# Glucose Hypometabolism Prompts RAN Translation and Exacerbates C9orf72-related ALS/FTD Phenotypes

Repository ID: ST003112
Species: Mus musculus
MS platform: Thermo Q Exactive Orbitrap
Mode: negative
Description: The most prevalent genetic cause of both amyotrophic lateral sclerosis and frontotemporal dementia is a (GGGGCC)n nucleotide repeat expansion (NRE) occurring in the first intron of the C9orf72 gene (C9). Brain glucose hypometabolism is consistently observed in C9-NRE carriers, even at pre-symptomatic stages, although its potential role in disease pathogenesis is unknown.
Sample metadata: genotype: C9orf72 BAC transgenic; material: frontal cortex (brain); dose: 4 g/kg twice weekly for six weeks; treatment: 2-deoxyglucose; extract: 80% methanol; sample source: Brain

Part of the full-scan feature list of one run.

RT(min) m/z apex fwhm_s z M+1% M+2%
8.60 194.103 2.4e5 9 - - -
8.60 272.062 8.9e4 12 - - -
8.60 225.109 6.4e4 5 - - -
8.60 198.090 4.2e4 5 - - -
8.60 189.052 4.0e4 11 - - -
8.60 252.145 3.9e4 5 - - -
8.60 263.097 2.9e4 4 - - -
8.60 219.098 2.6e4 9 - - -
8.62 143.991 1.7e5 14 - - -
8.62 219.977 4.8e4 12 - - -
8.64 266.085 1.1e5 17 - - -
8.64 129.976 4.0e4 14 - - -
8.64 420.029 2.8e4 12 - - -
8.66 123.989 6.4e4 14 - - -
8.66 479.208 6.3e4 15 - - -
8.66 255.013 3.1e4 35 - - -
8.68 300.021 3.7e4 19 - - -
8.68 264.000 2.8e4 16 - - -
8.68 141.986 2.6e4 18 - - -
8.70 242.052 3.3e5 14 1 6 -
8.70 265.044 4.4e4 10 - - -
8.70 282.010 3.5e4 20 - - -
8.70 177.063 3.4e4 20 - - -
8.70 419.187 2.7e4 10 - - -
8.72 187.010 1.8e5 20 - - -
8.72 188.972 1.6e5 15 - - -
8.72 256.086 9.4e4 20 - - -
8.72 125.900 7.4e4 22 - - -
8.72 254.001 5.5e4 25 - - -
8.72 172.994 4.5e4 14 - - -
8.72 254.027 3.7e4 22 - - -
8.74 163.025 3.6e5 21 - - -
8.74 262.070 8.3e4 14 - - -
8.74 248.054 7.0e4 10 - - -
8.74 237.950 4.9e4 14 - - -
8.74 284.991 4.3e4 24 - - -
8.74 314.931 2.9e4 19 - - -
8.76 89.022 2.1e5 24 - - -
8.76 313.931 1.7e5 15 - - -
8.76 80.975 1.0e5 20 - - -
8.76 142.975 7.0e4 25 - - -
8.76 236.953 6.6e4 15 - - -
8.76 160.977 6.1e4 17 - - -
8.76 82.972 4.1e4 21 - - -
8.79 118.918 1.1e5 16 - - -
8.79 203.067 8.6e4 13 - - -
8.79 668.343 4.6e4 15 - - -
8.79 133.051 3.3e4 31 - - -
8.79 122.976 2.9e4 33 - - -
8.81 215.033 7.2e4 14 - - -
8.81 225.062 6.1e4 20 - - -
8.81 193.035 5.4e4 25 - - -
8.81 197.012 2.7e4 15 - - -
8.81 256.094 2.5e4 9 - - -
8.83 219.015 2.7e5 21 1 8 -
8.83 126.020 1.7e5 18 - - -
8.83 320.062 8.5e4 13 - - -
8.83 128.005 4.3e4 26 - - -
8.83 201.113 3.5e4 15 - - -
8.83 209.004 3.4e4 18 - - -
8.83 118.023 3.4e4 62 - - -
8.83 217.030 2.8e4 13 - - -
8.83 372.094 2.6e4 9 - - -
8.83 225.055 2.6e4 10 - - -
8.85 144.030 2.7e5 15 - - -
8.85 338.073 1.9e5 10 1 15 -
8.85 159.077 1.6e5 11 - - -
8.85 218.963 9.2e4 16 - - -
8.85 336.057 7.0e4 10 - - -
8.85 320.011 4.7e4 10 - - -
8.85 171.077 4.2e4 24 - - -
8.85 237.025 3.7e4 16 - - -
8.85 668.844 3.5e4 20 - - -
8.85 167.002 3.2e4 11 - - -
8.87 268.050 1.8e5 11 1 10 -
8.87 224.064 5.8e4 14 - - -
8.87 135.031 5.4e4 6 - - -
8.87 192.034 4.4e4 13 - - -
8.87 139.999 2.7e4 41 - - -
8.89 208.986 3.2e5 19 1 8 37
8.89 197.045 8.5e4 11 - - -
8.89 342.142 5.0e4 9 - - -
8.89 137.987 5.0e4 20 - - -
8.89 207.073 5.0e4 11 - - -
8.89 331.067 3.9e4 10 - - -
8.89 171.041 3.0e4 16 - - -
8.91 200.068 1.5e5 10 - - -
8.91 175.025 1.4e5 18 - - -
8.91 226.012 1.3e5 22 - - -
8.91 311.062 7.1e4 9 - - -
8.91 138.023 5.7e4 9 - - -
8.91 365.036 5.1e4 19 - - -
8.91 199.042 3.0e4 8 - - -
8.93 189.004 2.3e5 16 - - -
8.93 221.089 2.3e5 11 - - -
8.93 208.935 2.1e5 18 - - -
8.93 202.012 2.1e5 11 - - -
8.93 170.997 1.1e5 22 - - -
8.93 161.068 1.0e5 10 - - -
8.93 383.047 9.7e4 18 1 18 -
